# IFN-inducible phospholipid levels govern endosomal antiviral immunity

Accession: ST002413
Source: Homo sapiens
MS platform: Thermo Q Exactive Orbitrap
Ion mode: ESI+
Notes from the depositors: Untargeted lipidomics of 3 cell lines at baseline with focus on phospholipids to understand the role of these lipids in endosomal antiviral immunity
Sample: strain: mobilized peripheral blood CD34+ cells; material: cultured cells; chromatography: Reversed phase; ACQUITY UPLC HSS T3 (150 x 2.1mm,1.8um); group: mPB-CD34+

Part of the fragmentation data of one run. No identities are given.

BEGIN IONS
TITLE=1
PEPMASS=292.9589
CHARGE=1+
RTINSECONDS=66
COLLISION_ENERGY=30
128.9535 999
104.9927 81
END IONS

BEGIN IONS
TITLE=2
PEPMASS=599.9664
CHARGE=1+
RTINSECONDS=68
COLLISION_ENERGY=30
186.9952 999
104.9927 844
268.9981 622
268.9156 172
187.9989 98
350.9183 95
128.9532 81
270.0024 62
202.9690 42
186.9119 37
105.9962 33
292.9594 29
120.9664 29
271.0019 24
END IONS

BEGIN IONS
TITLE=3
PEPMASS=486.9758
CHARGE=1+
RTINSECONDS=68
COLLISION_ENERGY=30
104.9928 999
186.9953 728
128.9535 393
254.9822 284
172.9799 267
144.9275 185
344.8278 182
268.9982 162
90.9771 137
78.9564 137
268.9150 125
328.8530 111
362.8335 106
92.0791 105
184.9768 98
350.9184 93
160.9013 93
62.9827 90
384.8194 86
226.9891 85
344.9028 83
186.9121 77
304.8337 76
226.9044 70
242.9590 65
346.8230 62
305.9215 61
266.8962 59
END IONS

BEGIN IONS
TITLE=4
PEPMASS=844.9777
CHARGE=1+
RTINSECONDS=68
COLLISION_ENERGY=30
268.9982 999
186.9952 593
104.9927 319
350.9177 258
268.9153 141
128.9534 120
92.0764 95
270.0016 95
284.9721 76
226.9878 72
292.9581 65
433.0036 62
432.9213 52
120.9665 42
202.9693 40
390.9925 35
187.9986 32
456.8791 31
351.0038 30
514.9215 29
678.1855 28
803.8328 28
254.9832 27
434.0067 26
END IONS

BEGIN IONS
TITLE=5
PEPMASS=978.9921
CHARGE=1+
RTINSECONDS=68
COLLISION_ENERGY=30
268.9980 999
186.9952 661
104.9930 419
92.0759 413
254.9822 350
128.9533 305
510.7034 181
150.1719 181
204.9949 153
216.8608 153
END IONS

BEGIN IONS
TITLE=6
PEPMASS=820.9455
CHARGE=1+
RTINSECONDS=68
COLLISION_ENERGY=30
104.9927 999
186.9952 969
268.9988 781
350.9177 740
268.9146 507
128.9535 463
432.9176 224
605.0273 206
800.9849 197
251.0997 196
325.3430 191
437.2034 190
226.9881 188
206.1440 178
62.9825 168
61.0612 140
END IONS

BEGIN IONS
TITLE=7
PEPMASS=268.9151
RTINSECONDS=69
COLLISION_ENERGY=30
104.9927 999
186.9118 80
186.9953 64
105.9960 30
END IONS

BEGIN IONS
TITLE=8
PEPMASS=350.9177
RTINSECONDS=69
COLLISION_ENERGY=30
104.9927 999
186.9953 437
186.9118 330
268.9147 104
204.9226 94
128.9535 34
105.9961 32
187.9990 29
END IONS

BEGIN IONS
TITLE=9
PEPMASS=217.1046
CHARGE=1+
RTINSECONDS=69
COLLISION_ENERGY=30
217.1046 999
98.9758 105
176.9829 91
116.9860 56
136.9402 42
158.9722 38
114.9829 37
104.9926 34
194.9930 34
153.9666 31
176.0662 30
175.9843 29
62.9824 27
134.9724 24
135.9568 24
92.0751 21
134.9962 18
152.9828 17
95.0861 17
114.0912 16
92.0798 13
131.8674 12
END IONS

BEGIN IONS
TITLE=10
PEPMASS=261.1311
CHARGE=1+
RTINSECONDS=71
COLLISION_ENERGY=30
261.1307 999
164.9299 729
132.1384 230
180.9039 206
104.9927 183
98.9757 126
142.9482 115
96.9223 58
181.0235 55
116.9861 51
186.9118 48
244.8959 46
176.9830 44
202.8859 34
160.0453 32
146.1540 31
114.0916 26
220.8955 20
259.1146 16
176.0220 15
END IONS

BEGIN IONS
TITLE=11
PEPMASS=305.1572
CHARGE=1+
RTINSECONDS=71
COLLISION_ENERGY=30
305.1570 999
186.9119 399
288.8600 313
164.9300 292
104.9926 161
204.9229 80
62.9826 59
244.8712 59
140.1047 39
286.0995 27
END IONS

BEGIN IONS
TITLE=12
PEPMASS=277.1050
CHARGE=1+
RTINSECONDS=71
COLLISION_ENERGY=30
128.9535 999
149.0234 434
275.1459 281
180.9038 239
275.1095 164
277.1035 144
98.9758 129
219.1114 128
176.0221 100
244.7440 90
112.8968 80
END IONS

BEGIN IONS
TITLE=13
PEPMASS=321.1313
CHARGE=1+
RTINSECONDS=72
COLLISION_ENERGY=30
104.9927 999
164.9295 559
319.1353 338
280.9070 335
321.1301 231
186.9121 215
304.8319 186
202.8868 153
128.9534 122
266.8802 105
64.0945 100
99.8835 94
84.0904 91
END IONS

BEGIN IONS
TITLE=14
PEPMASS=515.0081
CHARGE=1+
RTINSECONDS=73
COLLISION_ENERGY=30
186.9953 999
104.9926 955
268.9981 428
128.9541 374
268.9146 362
226.9040 237
186.9130 113
92.0756 107
404.3324 90
62.9824 80
308.1844 75
87.0999 72
186.2377 71
90.9375 68
END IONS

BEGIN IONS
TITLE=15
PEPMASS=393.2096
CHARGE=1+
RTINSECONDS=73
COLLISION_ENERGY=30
104.9928 999
149.0233 939
128.9535 836
393.2087 757
186.9117 755
226.9039 649
144.9275 643
62.9826 399
186.9949 361
92.0787 336
89.9424 246
END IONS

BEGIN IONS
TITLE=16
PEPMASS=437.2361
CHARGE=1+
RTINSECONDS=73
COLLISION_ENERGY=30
128.9535 999
437.2333 976
226.9030 611
381.4191 567
424.6584 489
303.3350 474
162.1031 453
END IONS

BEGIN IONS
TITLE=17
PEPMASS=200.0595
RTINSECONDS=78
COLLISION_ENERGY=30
176.9829 999
98.9758 834
175.9852 580
116.9860 464
114.9830 405
158.9723 397
116.9725 317
177.9801 291
153.9670 248
135.9564 214
131.9951 161
157.9746 156
118.9677 155
134.9967 129
132.9929 108
160.0453 76
133.9910 73
152.9690 60
159.9702 56
158.0122 51
140.1043 50
176.0228 48
194.9938 46
62.9827 45
74.0971 44
100.0763 44
73.9570 41
117.9699 41
END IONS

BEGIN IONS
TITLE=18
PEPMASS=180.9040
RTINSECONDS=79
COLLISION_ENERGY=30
98.9758 999
116.9861 507
140.1045 396
134.9966 176
160.0455 97
116.9721 87
142.0348 78
98.0583 67
180.9039 61
142.9477 57
178.1225 47
142.1223 46
138.9926 46
140.0018 45
97.0504 43
139.9874 42
86.0969 38
141.1083 37
158.0126 35
118.9676 31
140.9914 30
179.0642 28
117.9700 28
127.0158 28
123.0804 27
93.0704 24
95.0858 23
100.1130 22
END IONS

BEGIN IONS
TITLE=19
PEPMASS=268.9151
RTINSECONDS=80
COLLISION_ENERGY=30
104.9927 999
186.9120 698
226.9038 197
204.9216 155
164.9292 84
128.9533 69
87.9514 61
62.9826 58
81.0707 57
152.9404 53
186.9949 49
END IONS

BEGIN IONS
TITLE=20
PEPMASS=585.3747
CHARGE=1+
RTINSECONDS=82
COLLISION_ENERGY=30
102.0917 999
585.3764 538
202.1073 519
187.8181 321
430.8111 313
474.1801 294
242.9756 289
218.1990 289
276.8652 253
56.9381 208
END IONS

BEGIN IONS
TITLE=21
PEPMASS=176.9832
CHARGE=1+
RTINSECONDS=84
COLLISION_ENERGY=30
118.0865 999
98.9758 905
138.9927 867
119.0495 706
116.9723 653
176.9837 594
153.9672 571
116.9858 548
58.0660 456
114.9829 455
118.1226 413
114.0916 413
93.0379 388
139.8371 359
151.9855 306
121.8534 298
END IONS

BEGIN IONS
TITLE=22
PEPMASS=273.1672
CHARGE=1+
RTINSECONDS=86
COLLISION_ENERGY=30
273.1672 999
128.9531 174
92.0770 153
74.9062 114
53.0365 105
END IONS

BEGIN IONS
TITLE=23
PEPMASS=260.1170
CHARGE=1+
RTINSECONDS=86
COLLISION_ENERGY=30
164.9300 999
98.9758 494
116.9862 228
142.9479 203
176.9829 170
158.9723 97
176.0226 91
158.0124 87
160.0457 85
134.9964 71
244.8958 69
194.9930 53
104.9926 51
140.0018 49
175.9847 36
177.0437 34
153.9656 34
220.8983 31
177.9804 27
183.2365 25
202.8868 25
102.1262 24
117.0226 24
60.9951 22
END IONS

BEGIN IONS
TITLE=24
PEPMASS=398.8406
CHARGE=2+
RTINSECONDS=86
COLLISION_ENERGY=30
180.9032 999
129.0545 704
282.8512 702
380.8216 646
511.7311 628
422.4859 626
362.8118 615
263.9824 613
626.3737 594
676.4506 584
65.7005 579
91.6962 545
71.0861 531
139.4588 519
352.5863 507
55.7510 500
298.3475 487
135.6987 477
88.0804 475
85.9522 463
END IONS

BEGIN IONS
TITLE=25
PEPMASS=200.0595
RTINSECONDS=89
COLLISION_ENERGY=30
176.9829 999
98.9758 921
175.9851 734
114.9829 473
158.9723 458
116.9859 444
116.9723 419
153.9670 357
177.9801 338
135.9565 263
131.9955 211
118.9676 188
132.9930 162
157.9747 155
134.9965 155
133.9904 125
160.0453 88
159.9689 88
152.9691 76
158.0123 74
134.9585 73
176.0231 72
136.9545 59
73.9569 59
117.9699 56
100.0761 54
74.0972 46
178.9816 44
END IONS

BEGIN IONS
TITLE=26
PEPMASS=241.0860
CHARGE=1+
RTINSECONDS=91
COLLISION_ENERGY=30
98.9758 999
116.9861 420
175.9852 243
176.9830 239
158.9724 195
158.0124 184
160.0454 178
134.9967 160
140.0019 138
177.9806 111
103.0758 85
142.0348 70
116.9724 67
153.9671 63
142.9479 58
177.0432 56
176.0233 53
114.9830 49
157.9749 48
119.0192 45
89.0604 43
135.9569 40
131.9952 40
59.0500 39
178.0561 37
99.9791 34
109.1022 33
133.9904 29
END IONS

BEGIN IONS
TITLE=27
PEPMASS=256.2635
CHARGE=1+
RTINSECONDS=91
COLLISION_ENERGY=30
176.0229 999
175.9852 881
98.9758 829
158.0122 774
256.2624 687
194.9941 543
116.9861 509
193.9958 460
117.0453 296
92.0787 294
179.1933 268
177.1364 257
125.1515 256
END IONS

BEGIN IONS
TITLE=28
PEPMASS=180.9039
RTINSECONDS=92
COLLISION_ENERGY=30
98.9758 999
116.9861 453
134.9964 192
140.1046 152
160.0460 101
116.9728 100
142.0349 88
140.0014 55
139.9878 47
138.9930 40
118.9673 37
99.9792 34
142.1227 33
86.0970 30
56.9657 29
178.0561 28
153.0063 28
158.0125 25
98.0582 23
95.0864 23
58.0659 23
119.0188 22
117.9699 22
178.1216 22
124.0250 21
123.0801 21
END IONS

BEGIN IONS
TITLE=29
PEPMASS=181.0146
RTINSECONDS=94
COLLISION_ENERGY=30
98.9758 999
116.9862 486
134.9965 137
160.0452 127
140.1046 107
142.0351 97
142.9480 80
116.9736 72
139.9877 56
119.0193 53
140.0021 44
117.9700 43
138.9926 39
158.0128 38
142.1220 37
86.0972 36
100.1124 32
124.9377 32
118.9678 32
141.9833 31
178.1228 29
56.9657 29
178.0553 28
110.0973 22
98.0579 20
END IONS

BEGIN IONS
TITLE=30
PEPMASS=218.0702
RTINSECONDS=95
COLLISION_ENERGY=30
98.9758 999
176.9827 891
153.9673 505
116.9860 468
135.9564 414
194.9933 393
114.9830 392
158.9723 344
175.9855 264
177.9815 199
134.9968 189
134.9727 173
116.9724 124
157.9751 122
193.9963 108
158.0125 105
172.9518 92
152.9824 92
177.0437 85
132.9928 79
155.9947 79
131.9950 74
118.1226 73
155.1170 73
118.9677 69
114.0914 66
176.0233 66
194.0340 65
END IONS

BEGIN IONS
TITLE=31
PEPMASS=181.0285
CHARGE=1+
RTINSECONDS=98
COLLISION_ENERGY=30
98.9846 999
127.0156 529
98.9758 255
155.0466 188
116.9862 128
134.9963 41
160.0451 33
140.1046 28
142.9479 26
116.9731 25
142.0350 21
END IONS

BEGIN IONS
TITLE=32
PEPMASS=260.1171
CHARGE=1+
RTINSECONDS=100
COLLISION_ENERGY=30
164.9301 999
98.9758 777
116.9861 381
176.9828 259
142.9480 232
176.0231 178
158.0123 155
158.9724 112
177.0430 109
194.9931 106
160.0451 101
134.9966 95
114.9829 95
175.9851 92
140.0018 85
244.8964 77
104.9929 74
157.9747 55
153.9663 49
126.9274 42
178.9608 42
132.9933 39
101.1157 35
83.9018 33
67.0897 31
END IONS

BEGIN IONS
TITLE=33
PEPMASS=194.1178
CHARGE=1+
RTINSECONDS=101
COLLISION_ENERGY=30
194.1172 999
89.0604 600
155.1541 577
98.9846 521
154.1201 459
127.0154 428
135.0441 366
128.0002 237
174.0064 204
112.0745 184
58.0661 181
96.0442 181
71.0860 162
86.0974 150
END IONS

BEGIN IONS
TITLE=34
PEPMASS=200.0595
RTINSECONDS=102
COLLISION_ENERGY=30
176.9830 999
98.9758 827
175.9852 711
158.9724 499
114.9830 467
116.9860 399
116.9723 363
177.9801 325
153.9670 294
135.9565 287
134.9966 177
118.9676 174
131.9954 171
157.9747 166
132.9931 131
133.9905 103
159.9696 91
160.0457 78
152.9693 74
134.9588 70
158.0123 57
73.9570 56
74.0972 56
100.0762 43
136.9543 39
117.9699 36
178.0555 36
179.9785 36
END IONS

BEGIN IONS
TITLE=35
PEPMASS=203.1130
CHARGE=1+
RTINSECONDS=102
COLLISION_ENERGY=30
177.9804 999
176.9833 962
98.9758 761
142.0347 511
118.9675 423
116.9861 422
160.0455 405
164.9301 394
158.9727 388
114.9831 387
153.9668 322
133.9909 281
135.9567 251
159.9700 235
119.0191 199
179.9782 189
186.9125 187
134.9962 157
181.9786 137
120.9651 127
102.0918 121
149.0234 118
137.0294 99
102.9688 97
116.9718 85
161.0657 85
136.9541 82
99.9792 80
END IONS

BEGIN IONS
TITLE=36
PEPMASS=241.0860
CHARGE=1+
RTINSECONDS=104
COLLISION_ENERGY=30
98.9758 999
116.9862 485
176.9830 250
175.9850 196
158.0126 173
140.0020 157
158.9723 152
134.9968 143
160.0453 137
157.9749 80
116.9721 76
177.9809 71
142.0351 65
176.0232 63
114.9830 61
103.0758 56
177.0432 51
59.0499 48
159.9701 40
142.9477 39
153.9678 39
135.9566 38
89.0601 37
178.0558 35
131.9951 35
119.0194 34
214.9382 29
161.0663 29
END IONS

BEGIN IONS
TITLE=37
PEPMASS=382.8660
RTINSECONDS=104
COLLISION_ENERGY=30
164.9301 999
266.8777 185
142.9479 149
174.9828 97
187.0656 96
378.2791 96
59.0611 93
52.0155 71
END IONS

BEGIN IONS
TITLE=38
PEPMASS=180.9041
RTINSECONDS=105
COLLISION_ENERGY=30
98.9758 999
98.9846 573
116.9861 515
127.0156 317
134.9964 133
155.0466 122
160.0456 100
140.1044 79
142.0349 71
116.9732 71
139.9880 58
118.9677 57
158.0125 42
178.1225 41
119.0194 34
140.0018 30
142.1223 29
142.9486 25
117.9701 23
141.9838 21
END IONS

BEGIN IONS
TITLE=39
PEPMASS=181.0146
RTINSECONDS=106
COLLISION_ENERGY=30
98.9758 999
116.9861 565
98.9846 544
127.0156 294
134.9964 194
160.0455 146
142.0354 116
155.0469 113
142.9485 88
116.9732 87
140.1046 81
139.9879 79
119.0190 71
178.0563 56
86.0971 49
118.9674 44
140.0008 40
158.0124 36
101.0088 33
142.1225 33
119.0491 30
117.9701 29
123.0803 26
56.9658 26
58.0661 26
124.9379 24
178.1230 23
100.1130 23
END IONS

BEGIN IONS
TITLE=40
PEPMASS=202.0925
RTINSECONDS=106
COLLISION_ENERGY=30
176.9830 999
98.9758 693
114.9830 461
158.9724 413
116.9861 413
177.9803 355
153.9670 306
135.9567 259
175.9851 240
132.9933 198
118.9674 193
116.9724 186
134.9963 136
160.0450 118
179.9781 101
133.9908 85
73.9569 77
119.0192 76
159.9706 72
131.9955 60
157.9746 60
102.9686 51
186.9110 47
117.9698 41
154.9647 36
102.0917 35
161.0655 32
92.0769 32
END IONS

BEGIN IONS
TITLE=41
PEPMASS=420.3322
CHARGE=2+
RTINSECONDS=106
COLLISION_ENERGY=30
171.1376 999
109.8295 173
407.9843 165
157.8822 162
120.7990 160
312.5593 148
83.6141 147
130.6421 146
223.7795 145
212.3677 144
118.0173 143
93.3499 142
315.4110 142
103.0744 142
193.9362 140
90.8405 140
196.0381 139
296.0537 136
121.9489 134
END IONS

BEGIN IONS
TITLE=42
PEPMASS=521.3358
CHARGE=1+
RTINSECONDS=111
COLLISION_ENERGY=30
485.3589 999
102.0919 363
486.3586 244
494.7091 166
196.8081 142
55.9813 121
263.8630 120
266.9505 120
END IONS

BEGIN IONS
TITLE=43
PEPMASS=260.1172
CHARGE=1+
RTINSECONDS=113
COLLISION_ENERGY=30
98.9758 999
164.9300 719
116.9860 397
176.9835 302
158.0125 201
158.9722 191
160.0454 155
176.0229 139
142.9481 114
134.9965 112
175.9853 109
194.9933 108
140.0021 107
177.9805 107
244.8959 63
177.0423 62
114.9831 56
135.9567 53
153.9671 44
104.9925 40
157.9878 39
93.8663 36
102.8952 32
END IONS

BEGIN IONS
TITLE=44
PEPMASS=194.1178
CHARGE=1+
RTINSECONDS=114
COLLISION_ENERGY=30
194.1171 999
89.0604 677
154.1205 635
155.1542 421
128.0007 355
135.0439 334
192.1374 226
149.9718 225
98.9755 224
192.1751 198
121.1021 184
174.0055 172
END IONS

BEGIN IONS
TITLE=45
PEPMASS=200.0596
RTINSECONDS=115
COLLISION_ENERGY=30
176.9830 999
98.9758 801
175.9851 672
114.9830 443
158.9725 396
116.9860 389
116.9723 345
153.9670 310
177.9803 305
135.9567 226
157.9745 180
131.9954 173
118.9677 168
132.9931 147
134.9963 132
160.0454 97
159.9693 91
133.9907 86
152.9691 69
134.9587 59
158.0125 58
73.9568 53
176.0230 43
119.0192 36
142.0347 36
179.9782 34
117.9695 31
178.0556 29
END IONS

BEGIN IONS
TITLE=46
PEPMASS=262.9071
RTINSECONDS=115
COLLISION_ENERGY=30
164.9300 999
98.9758 742
132.1382 733
116.9861 301
160.0457 241
142.9482 236
176.9833 194
158.9723 172
146.1538 159
119.0196 123
158.0128 104
134.9964 103
244.8960 88
177.9808 82
140.0019 74
99.9790 63
85.9512 60
END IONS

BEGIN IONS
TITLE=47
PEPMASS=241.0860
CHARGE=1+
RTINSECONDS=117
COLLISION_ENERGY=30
98.9758 999
116.9862 440
176.9828 255
175.9851 215
158.9726 171
158.0124 170
160.0455 170
134.9962 129
140.0019 127
177.9803 110
157.9748 82
176.0231 80
114.9830 59
153.9671 59
116.9722 55
178.0566 42
135.9565 41
102.0916 40
103.0758 40
142.0350 39
177.0432 37
131.9959 37
89.0601 33
59.0500 29
107.0849 24
154.9412 24
159.9702 23
102.1281 22
END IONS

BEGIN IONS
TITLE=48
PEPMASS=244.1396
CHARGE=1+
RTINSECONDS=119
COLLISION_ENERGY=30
98.9758 999
160.0456 554
119.0190 421
116.9861 413
142.0351 379
161.0667 352
242.2841 338
176.9837 175
158.0121 173
158.9729 156
101.0089 153
177.9805 137
179.0766 137
80.9484 117
178.0558 113
95.0865 112
164.9293 110
140.0020 110
137.0297 102
120.0201 97
102.9688 83
142.9323 81
163.0114 75
163.0629 74
END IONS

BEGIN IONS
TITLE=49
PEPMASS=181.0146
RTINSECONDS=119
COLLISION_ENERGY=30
98.9758 999
116.9862 543
98.9846 211
134.9965 159
160.0457 149
116.9731 105
142.0349 85
127.0154 79
140.1043 69
119.0191 53
140.0019 49
118.9672 48
142.9480 47
139.9877 47
86.0970 41
158.0119 32
142.1226 30
71.0862 30
99.9794 29
138.9925 28
141.9824 26
84.0817 21
155.0463 20
178.1215 20
END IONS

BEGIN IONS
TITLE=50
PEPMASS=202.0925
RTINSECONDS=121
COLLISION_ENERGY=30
176.9829 999
98.9758 733
114.9830 455
158.9725 410
116.9861 383
177.9803 370
153.9669 333
135.9565 277
118.9675 237
175.9851 228
132.9930 152
134.9965 124
116.9728 114
159.9695 103
160.0453 96
119.0194 80
133.9910 75
142.0354 71
131.9957 68
73.9570 61
158.0124 60
178.9827 54
157.9749 51
120.9653 51
99.9793 38
102.0918 37
136.9541 34
199.9997 34
END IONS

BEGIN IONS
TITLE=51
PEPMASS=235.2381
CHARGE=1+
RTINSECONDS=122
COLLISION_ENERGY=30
118.1229 999
132.1382 129
119.1263 76
214.9388 62
213.9403 31
76.0765 24
136.9312 24
194.9939 24
98.9758 20
END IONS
